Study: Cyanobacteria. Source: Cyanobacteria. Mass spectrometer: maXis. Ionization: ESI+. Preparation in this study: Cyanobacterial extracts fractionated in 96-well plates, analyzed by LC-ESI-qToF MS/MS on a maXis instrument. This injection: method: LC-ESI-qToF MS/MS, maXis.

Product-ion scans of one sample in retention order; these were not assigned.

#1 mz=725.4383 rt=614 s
m/z	97.100	109.101	151.135	158.959	171.117	199.085	204.096	216.820	307.187	354.213	357.189	365.159	381.336	410.487	413.265	423.307	443.845	451.210	456.831	463.896	494.301	507.324	517.212	544.289	552.419	557.406	589.479	654.910	658.254	660.568	662.518	668.513	710.558	719.005	721.485	722.487
Height	576	616	767	712	657	630	603	630	562	576	754	685	644	671	548	712	644	548	576	576	548	562	548	657	657	548	1000	630	836	657	699	603	630	589	795	987

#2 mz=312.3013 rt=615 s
m/z	102.091	116.105	117.112	130.124	131.090	143.029	161.097	189.160	192.101	200.999	213.165	288.038	310.129
Height	875	643	821	786	732	840	804	625	1000	643	679	857	518

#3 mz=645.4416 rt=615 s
m/z	107.961	158.971	162.104	167.001	171.065	173.077	173.137	189.121	199.110	209.138	221.163	235.098	274.074	284.296	302.218	335.221	369.028	371.160	405.143	409.765	428.307	430.385	439.930	450.260	471.115	473.108	491.126	509.127	554.329	576.386	577.375	592.358	641.410	642.441	643.366	643.400
Height	607	607	672	705	885	771	705	738	754	640	689	804	885	820	787	590	705	640	623	787	656	623	804	640	820	754	640	754	1000	705	590	672	590	984	820	935

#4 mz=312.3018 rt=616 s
m/z	107.968	112.123	116.120	123.080	130.084	130.108	131.088	158.966	171.115	177.163	185.154	197.148	199.091	227.955	243.938	271.138	290.102	291.157	294.299	310.205	310.318
Height	1000	591	409	512	568	455	421	489	409	455	591	409	478	478	478	421	489	614	421	489	466

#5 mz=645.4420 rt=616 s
m/z	134.052	147.091	148.077	158.962	172.119	197.973	200.951	207.112	213.064	226.948	241.125	255.062	260.891	284.172	286.905	290.960	311.299	330.228	331.129	335.280	349.218	371.154	385.185	442.859	446.907	472.092	473.116	478.172	511.852	571.935	577.381	583.872	596.366	642.412	642.870	643.288
Height	468	886	671	658	582	658	570	531	531	1000	620	582	570	671	582	494	620	658	468	557	468	557	481	1000	810	557	582	557	582	544	519	608	570	570	519	506

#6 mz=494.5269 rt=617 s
m/z	158.964	195.108	204.136	226.950	257.260	265.954	294.937	298.158	312.325	321.883	358.138	378.816	389.272	424.262	427.144	427.275	430.303	450.164	453.479	454.085	455.154	455.365	455.430	456.114	456.314	457.411	491.255	491.299	492.301	492.413	492.557	492.795
Height	477	448	327	1000	374	458	355	392	346	439	327	355	430	374	458	654	336	336	392	364	486	374	336	336	607	364	346	327	392	308	916	551

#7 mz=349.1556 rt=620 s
m/z	136.122	144.968	160.131	168.078	198.208	205.044	216.036	218.173	228.141	230.122	281.889	284.092	301.835	318.164	332.336	346.257	347.129	347.163	347.232
Height	514	556	625	556	528	833	500	500	514	597	528	723	597	819	723	903	431	1000	458

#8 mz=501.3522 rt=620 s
m/z	121.064	158.963	182.898	226.952	227.964	229.215	242.982	244.112	291.143	320.864	341.219	362.925	366.907	382.406	427.337	430.904	433.276	434.295	437.235	441.322	458.134	460.023	466.338	466.802	476.346	498.524	498.576	498.820	499.375	499.531
Height	118	223	130	1000	102	95	136	92	128	143	105	148	90	118	102	194	90	133	97	105	90	136	161	102	120	177	92	97	478	264

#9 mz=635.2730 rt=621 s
m/z	90.980	154.124	158.965	226.952	296.206	301.220	339.154	362.927	376.901	430.915	459.221	460.228	461.231	473.235	488.245	505.243	517.248	519.268	527.298	533.249	533.266	534.266	545.270	548.341	561.283	562.289	563.293	564.297	569.308	589.281	590.245	591.458	607.293	608.305	633.416	633.463
Height	111	119	256	539	98	98	94	326	94	342	129	217	283	154	96	96	209	139	102	96	135	170	94	115	1000	322	336	199	117	115	100	92	182	94	172	115

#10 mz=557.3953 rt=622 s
m/z	108.097	129.983	140.106	149.071	153.131	158.964	184.894	191.165	226.950	267.152	267.266	273.058	318.135	336.914	363.163	480.855	486.425	508.392	527.869	551.378	553.847	553.983	554.374	554.910	555.271	555.380	555.469
Height	500	566	592	895	553	579	750	684	987	500	513	487	460	474	540	460	513	487	763	474	724	671	684	579	829	1000	553

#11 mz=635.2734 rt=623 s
m/z	158.964	159.968	178.123	204.091	207.103	226.952	227.954	228.957	231.752	252.160	270.987	311.299	362.926	363.925	373.202	416.995	420.398	430.913	433.201	460.221	461.231	468.140	491.307	498.897	533.251	535.265	551.354	561.283	562.292	563.296	564.306	569.332	619.468	632.434	633.030	633.472
Height	345	108	122	108	118	496	115	118	118	103	127	201	607	113	127	103	115	175	209	149	199	106	110	151	223	151	106	1000	360	396	137	118	110	156	120	247

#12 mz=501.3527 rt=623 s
m/z	158.963	184.888	206.134	214.177	215.104	226.952	226.985	227.954	232.971	252.873	286.127	287.141	294.938	301.209	302.287	305.151	320.866	336.972	362.928	375.243	388.868	415.282	427.279	430.927	437.223	472.749	476.402	485.306	486.512	487.254	498.242	498.512	498.806	499.282	499.376	499.428
Height	318	272	201	171	234	1000	180	397	167	301	238	184	184	284	167	184	188	209	180	159	159	192	159	209	163	197	188	259	167	159	201	297	197	184	628	163
